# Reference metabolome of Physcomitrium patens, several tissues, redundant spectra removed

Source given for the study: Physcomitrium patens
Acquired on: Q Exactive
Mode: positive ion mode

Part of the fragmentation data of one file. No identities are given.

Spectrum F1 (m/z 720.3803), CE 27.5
55.0550|369
58.0828|262
62.9560|299
64.8996|314
67.0548|275
69.0704|577
81.0706|999
83.0860|493
84.0449|477
95.0857|770
97.1018|364
109.1013|627
123.1170|468
148.0606|946
184.0741|986
196.8843|329
256.0503|359
295.7884|362
307.2643|523
310.1331|413
454.3168|522
565.6622|397

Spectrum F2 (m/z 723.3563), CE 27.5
59.9376|79
87.0222|73
129.8541|98
199.8714|79
291.7711|78
561.3024|223
688.6889|102
723.3555|999

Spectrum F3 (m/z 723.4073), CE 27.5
67.0553|892
93.0705|784
161.1456|748
226.1776|999
296.1123|820
320.0213|844

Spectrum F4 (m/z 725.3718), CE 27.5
50.9977|55
151.1343|78
214.8500|78
250.2020|85
318.2858|87
528.2657|91
563.3192|108
653.4695|88
725.3688|999

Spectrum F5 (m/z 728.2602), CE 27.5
138.8952|892
301.6742|901
417.0023|960
508.3254|999

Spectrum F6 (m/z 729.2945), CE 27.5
79.0359|77
184.0738|247
195.0633|418
213.0726|198
281.1000|644
299.1099|108
367.1360|232
729.2935|999

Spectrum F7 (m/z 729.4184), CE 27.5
67.0551|340
81.0341|158
85.0294|157
91.0549|220
95.0863|242
98.0751|159
184.0745|194
235.2739|169
262.7629|165
307.2796|186
374.3043|172
518.3098|192
601.0544|241
680.4718|217
729.4165|999

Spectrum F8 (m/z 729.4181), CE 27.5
59.9071|68
67.0550|177
69.0341|72
79.0548|159
81.0705|118
84.0129|79
85.0292|192
91.0547|168
93.0705|136
97.0289|127
163.8289|88
260.9392|88
729.4160|999

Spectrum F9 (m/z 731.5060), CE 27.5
67.0548|322
71.0119|88
83.0858|92
86.0972|129
91.0546|109
99.9072|92
184.0738|310
230.8374|136
268.2668|108
502.3352|133
562.3063|147
655.1712|135
731.5100|999

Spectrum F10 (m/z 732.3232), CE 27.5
117.1301|617
121.1017|765
201.7635|688
201.8702|690
287.1410|996
292.9239|707
308.0440|873
388.2039|744
406.3759|676
696.2976|999

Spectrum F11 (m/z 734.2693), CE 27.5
131.1427|297
224.0559|302
660.2672|999
685.9244|365

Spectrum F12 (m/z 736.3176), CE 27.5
71.0738|391
92.9105|382
93.0702|490
105.0703|743
119.0859|412
161.0965|999
553.2637|385
686.1110|480
